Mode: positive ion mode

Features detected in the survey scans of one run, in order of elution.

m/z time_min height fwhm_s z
636.041 5.29 1.7e1 4 -
525.129 5.29 4.4e1 4 -
509.131 5.29 2.3e1 4 -
111.988 5.29 1.5e1 4 -
527.139 5.29 6.1e0 4 -
1009.181 5.30 3.2e1 4 -
102.097 5.30 2.4e1 7 -
593.046 5.30 1.3e1 6 -
708.102 5.30 1.1e1 3 -
522.259 5.31 3.2e1 7 -
861.188 5.31 7.1e0 4 -
829.184 5.32 3.7e1 6 -
634.093 5.32 1.3e1 5 -
143.958 5.32 8.1e0 6 -
133.105 5.34 2.7e1 5 -
562.044 5.34 1.7e1 3 -
191.150 5.34 3.5e1 4 -
209.160 5.34 1.3e1 5 -
195.141 5.35 2.9e1 3 -
137.099 5.35 1.0e1 4 -
307.094 5.35 7.1e0 4 -
171.994 5.36 1.0e1 7 -
111.525 5.36 6.1e0 3 -
223.136 5.37 1.7e1 2 -
145.934 5.38 8.1e0 7 -
835.284 5.40 3.2e1 5 -
520.233 5.40 3.0e1 10 -
112.016 5.40 2.1e1 3 -
156.967 5.40 7.1e0 4 -
201.010 5.42 1.9e1 4 -
177.066 5.42 7.1e0 4 -
520.242 5.43 2.6e1 5 -
775.207 5.43 1.0e1 4 -
110.019 5.44 1.5e1 14 -
111.523 5.44 6.1e0 3 -
111.021 5.45 4.7e1 26 -
185.994 5.45 1.4e1 5 -
149.028 5.45 1.0e1 4 -
685.179 5.45 3.5e1 4 -
115.971 5.45 1.5e1 7 -
495.156 5.46 8.9e0 3 -
719.207 5.47 4.7e1 4 -
112.023 5.48 1.9e1 7 -
201.017 5.49 2.7e1 4 -
155.003 5.50 3.7e1 18 -
130.968 5.51 3.8e1 7 -
331.086 5.51 3.7e1 4 -
773.249 5.51 1.4e1 4 -
671.191 5.52 3.6e1 4 -
102.094 5.52 2.8e1 16 -
491.117 5.53 2.3e1 5 -
672.214 5.53 1.9e1 4 -
790.126 5.53 1.6e1 4 -
110.022 5.53 1.6e1 7 -
788.141 5.53 1.2e1 5 -
182.991 5.54 2.0e1 4 -
117.962 5.55 1.1e1 9 -
964.260 5.55 7.1e0 4 -
557.163 5.56 2.5e1 4 -
115.965 5.56 1.6e1 6 -
711.187 5.56 1.1e1 9 -
241.886 5.56 1.3e1 11 -
186.964 5.57 2.9e1 9 -
100.512 5.58 1.3e1 9 -
158.003 5.60 1.2e1 4 -
130.969 5.61 3.6e1 8 -
660.215 5.62 4.1e1 4 -
112.019 5.63 2.5e1 17 -
111.987 5.65 2.3e1 8 -
110.019 5.67 2.0e1 7 -
743.255 5.67 1.3e1 6 -
186.960 5.67 3.2e1 2 -
177.053 5.67 7.9e0 3 -
463.126 5.67 6.1e0 2 -
169.982 5.68 1.4e1 12 -
201.010 5.70 2.3e1 4 -
182.988 5.71 3.2e1 4 -
156.995 5.71 5.1e0 3 -
139.996 5.72 9.6e0 9 -
102.093 5.74 2.3e1 10 -
412.049 5.75 3.8e1 4 -
186.964 5.75 3.0e1 6 -
258.890 5.77 8.1e0 6 -
112.962 5.77 6.8e0 5 -
130.966 5.78 3.5e1 5 -
331.084 5.78 2.5e1 5 -
100.509 5.78 1.5e1 8 -
309.237 5.78 1.1e1 4 -
142.960 5.78 1.0e1 5 -
182.991 5.79 2.9e1 5 -
111.521 5.79 8.4e0 5 -
143.957 5.79 8.1e0 4 -
110.019 5.80 1.8e1 11 -
111.987 5.80 1.8e1 5 -
159.967 5.80 1.0e1 4 -
219.104 5.81 1.0e1 4 -
241.884 5.83 8.1e0 5 -
153.985 5.83 6.5e0 3 -
155.004 5.84 3.6e1 4 -
227.027 5.85 2.8e1 3 -
169.978 5.85 1.2e1 4 -
111.526 5.85 1.1e1 7 -
210.027 5.86 2.8e1 4 -
145.940 5.86 8.1e0 4 -
112.965 5.87 1.1e1 3 -
111.518 5.87 6.1e0 4 -
237.960 5.89 4.4e1 3 -
233.987 5.89 2.8e1 3 -
130.019 5.89 5.1e0 3 -
831.247 5.89 1.2e1 3 -
185.990 5.90 1.9e1 5 -
121.030 5.90 1.2e1 4 -
689.197 5.91 2.0e1 7 -
515.237 5.91 1.0e1 3 -
186.961 5.93 3.4e1 10 -
115.966 5.93 1.6e1 8 -
102.094 5.94 2.2e1 15 -
139.992 5.94 1.4e1 4 -
155.000 5.95 3.7e1 4 -
177.056 5.95 7.1e0 8 -
112.016 5.96 2.2e1 4 -
241.886 5.96 1.1e1 4 -
182.985 5.97 2.8e1 8 -
201.010 5.98 3.2e1 7 -
149.953 5.98 1.0e1 4 -
113.018 5.98 6.1e0 5 -
211.130 6.00 1.6e1 3 -
1048.133 6.00 6.1e0 4 -
111.987 6.01 2.1e1 7 -
275.894 6.02 6.1e0 5 -
631.172 6.03 2.0e1 2 -
697.205 6.04 1.0e1 2 -
158.012 6.04 1.0e1 7 -
236.950 6.05 6.1e0 5 -
171.150 6.05 5.2e0 6 -
130.969 6.05 4.3e1 17 -
159.976 6.05 1.2e1 5 -
117.933 6.05 8.1e0 2 -
156.959 6.05 5.1e0 5 -
353.092 6.07 2.1e1 7 -
102.092 6.07 1.7e1 3 -
111.522 6.07 1.1e1 11 -
671.197 6.08 3.0e1 6 -
112.961 6.09 1.2e1 10 -
201.016 6.10 2.3e1 4 -
142.968 6.10 1.3e1 8 -
793.252 6.10 7.1e0 4 -
629.137 6.11 2.8e1 5 1
182.985 6.11 2.7e1 10 -
691.214 6.11 1.8e1 5 -
331.084 6.11 1.7e1 6 -
171.992 6.11 7.3e0 3 -
110.021 6.12 2.1e1 19 -
817.216 6.12 8.2e0 4 -
113.021 6.12 5.1e0 4 -
1048.464 6.13 1.1e1 10 -
201.012 6.14 3.1e1 15 -
202.006 6.15 5.9e0 5 -
100.510 6.16 1.6e1 24 -
117.968 6.16 5.2e0 5 -
111.522 6.17 8.1e0 7 -
149.030 6.17 6.1e0 6 -
102.095 6.18 2.6e1 12 -
823.349 6.21 1.1e1 5 -
557.169 6.22 4.0e1 4 -
115.967 6.22 1.8e1 5 -
128.958 6.23 4.3e1 4 -
139.995 6.23 9.9e0 5 -
100.514 6.26 1.8e1 4 -
112.019 6.27 3.0e1 22 -
158.003 6.27 8.5e0 7 -
117.944 6.27 6.7e0 5 -
493.117 6.27 6.1e0 4 -
161.138 6.29 2.3e1 5 -
179.148 6.30 3.9e1 4 -
399.204 6.30 2.3e1 3 -
169.980 6.30 1.2e1 4 -
111.981 6.31 1.7e1 5 -
433.131 6.31 1.1e1 2 -
114.971 6.33 1.1e1 4 -
157.997 6.33 8.6e0 4 -
258.887 6.33 6.1e0 8 -
100.011 6.33 6.1e0 8 -
141.001 6.33 5.1e0 3 -
475.132 6.34 1.5e1 3 -
112.966 6.35 1.1e1 4 -
447.227 6.36 1.1e1 5 -
102.094 6.37 2.9e1 48 -
115.968 6.37 1.4e1 9 -
824.303 6.38 2.2e1 5 -
560.171 6.38 5.8e0 4 -
810.290 6.38 4.1e1 4 -
878.152 6.38 8.1e0 3 -
798.255 6.39 3.6e1 5 -
182.984 6.39 2.8e1 6 -
418.087 6.39 1.4e1 5 -
871.137 6.39 9.1e0 4 -
562.042 6.39 8.1e0 5 -
107.073 6.39 7.1e0 5 -
521.282 6.39 6.1e0 4 -
874.166 6.40 3.7e1 7 -
556.166 6.40 3.5e1 6 -
177.059 6.40 3.0e1 6 -
113.015 6.40 9.1e0 4 -
255.215 6.41 1.5e1 4 -
142.967 6.42 1.5e1 5 -
184.986 6.42 7.1e0 3 -
140.999 6.43 7.1e0 4 -
303.880 6.43 6.0e0 5 -
111.981 6.44 2.0e1 6 -
493.139 6.44 9.1e0 4 -
113.064 6.46 6.1e0 3 -
169.985 6.47 9.1e0 4 -
110.021 6.49 2.5e1 43 -
142.967 6.49 1.1e1 3 -
201.012 6.50 3.6e1 8 -
113.022 6.50 7.1e0 4 -
155.002 6.51 4.1e1 7 -
182.987 6.51 3.0e1 5 -
405.140 6.51 8.1e0 2 -
111.983 6.55 2.0e1 4 -
149.955 6.55 1.4e1 6 -
112.968 6.55 1.2e1 3 -
159.972 6.56 7.5e0 5 -
165.983 6.56 7.1e0 6 -
100.509 6.58 1.6e1 7 -
115.968 6.59 2.1e1 11 -
169.983 6.59 1.8e1 3 -
171.996 6.60 1.4e1 9 -
549.308 6.61 2.4e1 5 1
102.033 6.61 5.2e0 5 -
186.957 6.63 3.2e1 4 -
112.961 6.63 1.0e1 6 -
241.892 6.64 1.6e1 4 -
153.017 6.65 8.1e0 4 -
117.964 6.67 1.0e1 5 -
112.519 6.67 8.8e0 3 -
172.000 6.68 1.1e1 5 -
155.001 6.69 4.5e1 7 -
186.966 6.69 3.3e1 7 -
114.973 6.71 1.0e1 7 -
130.010 6.71 7.1e0 3 -
126.961 6.72 1.0e1 2 -
100.009 6.74 5.4e0 6 -
155.005 6.75 4.1e1 10 -
165.993 6.75 5.7e0 4 -
111.985 6.76 2.3e1 6 -
185.990 6.76 2.0e1 3 -
158.004 6.76 1.0e1 4 -
169.981 6.77 1.7e1 12 -
275.892 6.77 6.1e0 4 -
791.225 6.81 8.1e0 2 -
186.964 6.85 3.7e1 3 -
156.991 6.85 1.2e1 4 -
201.011 6.86 3.7e1 6 -
241.888 6.86 1.4e1 5 -
303.888 6.86 1.2e1 8 -
182.988 6.87 3.4e1 8 -
165.986 6.87 8.1e0 4 -
186.959 6.88 3.2e1 3 -
111.527 6.88 7.9e0 5 -
110.023 6.89 2.1e1 2 -
171.996 6.89 1.1e1 4 -
139.966 6.90 1.3e1 4 -
159.968 6.92 1.0e1 6 -
112.521 6.93 6.1e0 5 -
130.970 6.93 4.7e1 63 -
271.064 6.94 1.1e1 5 -
142.971 6.96 1.2e1 6 -
149.028 6.96 8.1e0 4 -
155.002 6.98 4.1e1 7 -
102.013 6.98 5.4e0 7 -
171.996 6.98 9.1e0 3 -
124.961 6.98 7.1e0 3 -
497.147 6.99 2.6e1 5 -
223.993 6.99 7.1e0 2 -
112.019 7.00 3.2e1 41 -
111.519 7.00 1.0e1 6 -
182.987 7.01 3.3e1 6 -
241.887 7.01 1.3e1 5 -
143.965 7.01 1.3e1 10 -
111.985 7.03 2.4e1 18 -
714.067 7.04 2.7e1 5 -
426.024 7.04 1.1e1 6 -
110.021 7.05 2.4e1 18 -
330.076 7.05 1.8e1 6 -
139.991 7.05 1.2e1 3 -
303.896 7.05 9.7e0 5 -
112.017 7.06 3.4e1 7 -
139.961 7.06 8.6e0 7 -
333.089 7.07 2.2e1 5 -
112.960 7.07 1.5e1 6 -
241.884 7.07 1.2e1 4 -
113.022 7.07 8.1e0 5 -
201.012 7.08 3.6e1 7 -
185.984 7.08 2.2e1 6 -
158.006 7.08 1.4e1 4 -
155.002 7.09 4.2e1 7 -
159.973 7.09 1.1e1 5 -
182.991 7.10 2.9e1 7 -
110.018 7.11 2.1e1 4 -
171.996 7.11 9.1e0 6 -
307.088 7.12 3.3e1 2 -
133.106 7.12 1.2e1 7 -
715.373 7.13 3.1e1 2 -
257.192 7.13 2.8e1 5 -
213.154 7.13 2.5e1 4 -
159.121 7.13 2.4e1 6 -
177.130 7.13 2.2e1 3 -
135.118 7.13 1.9e1 3 -
171.106 7.13 1.0e1 4 -
140.996 7.13 6.1e0 5 -
257.201 7.14 2.4e1 5 -
424.164 7.14 1.9e1 6 -
325.099 7.14 1.0e1 6 -
235.171 7.15 2.1e1 4 -
186.960 7.16 2.9e1 6 -
111.518 7.16 7.6e0 4 -
102.094 7.17 2.3e1 11 -
113.015 7.17 6.1e0 6 -
264.075 7.17 6.1e0 5 -
149.950 7.18 7.1e0 8 -
182.985 7.21 3.1e1 4 -
111.984 7.23 2.1e1 8 -
139.986 7.24 2.2e1 5 -
185.986 7.25 2.0e1 7 -
100.510 7.25 1.9e1 9 -
186.961 7.28 3.4e1 5 -
169.980 7.28 1.9e1 9 -
114.976 7.28 9.1e0 4 -
115.968 7.29 2.0e1 14 -
159.973 7.30 1.4e1 3 -
143.963 7.31 1.3e1 6 -
171.995 7.31 1.2e1 5 -
155.004 7.31 3.5e1 6 -
112.963 7.31 1.1e1 8 -
142.971 7.32 1.5e1 5 -
139.959 7.33 6.1e0 4 -
201.014 7.35 2.7e1 8 -
112.515 7.35 5.4e0 7 -
139.986 7.37 3.2e1 3 -
153.980 7.37 5.1e0 9 -
185.986 7.38 1.9e1 6 -
186.963 7.40 4.5e1 13 -
112.965 7.40 1.6e1 9 -
138.969 7.40 6.1e0 2 -
111.983 7.42 1.8e1 4 -
130.008 7.42 7.1e0 9 -
242.897 7.42 6.1e0 4 -
130.970 7.43 4.8e1 20 -
201.011 7.43 3.8e1 9 -
102.090 7.44 2.0e1 5 -
100.510 7.45 2.0e1 10 -
112.019 7.46 3.4e1 35 -
110.020 7.46 2.5e1 18 -
599.163 7.46 7.1e0 4 -
182.992 7.47 2.6e1 5 1
117.969 7.47 7.1e0 4 -
158.007 7.48 9.1e0 5 -
113.020 7.48 8.1e0 5 -
147.121 7.48 3.0e1 5 -
111.520 7.48 1.0e1 4 -
287.068 7.48 7.1e0 5 -
165.992 7.48 6.1e0 4 -
159.963 7.49 7.6e0 4 -
126.962 7.49 6.3e0 5 -
285.066 7.50 1.2e1 4 -
211.131 7.50 1.0e1 6 -
111.524 7.50 9.1e0 7 -
208.957 7.50 5.1e0 3 -
158.001 7.53 9.5e0 6 -
196.145 7.53 3.1e1 8 -
880.279 7.53 9.1e0 4 -
213.153 7.54 4.8e1 2 -
719.402 7.54 3.8e1 4 -
348.279 7.54 3.1e1 3 -
389.163 7.54 3.0e1 4 -
685.454 7.54 2.8e1 4 -
596.301 7.54 2.0e1 3 -
489.364 7.54 1.6e1 3 -
625.466 7.54 1.4e1 2 -
177.131 7.55 4.6e1 4 -
267.073 7.55 2.7e1 7 -
159.118 7.55 2.6e1 4 -
167.143 7.55 1.8e1 3 -
171.101 7.55 1.6e1 3 -
151.112 7.55 1.4e1 3 -
481.310 7.55 1.2e1 3 -
117.071 7.55 8.1e0 4 -
131.089 7.55 6.0e0 5 -
362.295 7.56 3.4e1 8 -
612.297 7.56 3.3e1 5 -
142.965 7.56 1.5e1 5 -
102.096 7.57 2.1e1 6 -
211.135 7.58 1.1e1 3 -
169.978 7.58 1.1e1 6 -
165.133 7.59 3.0e1 4 -
111.986 7.59 2.1e1 6 -
185.981 7.60 1.6e1 4 -
145.927 7.60 5.4e0 5 -
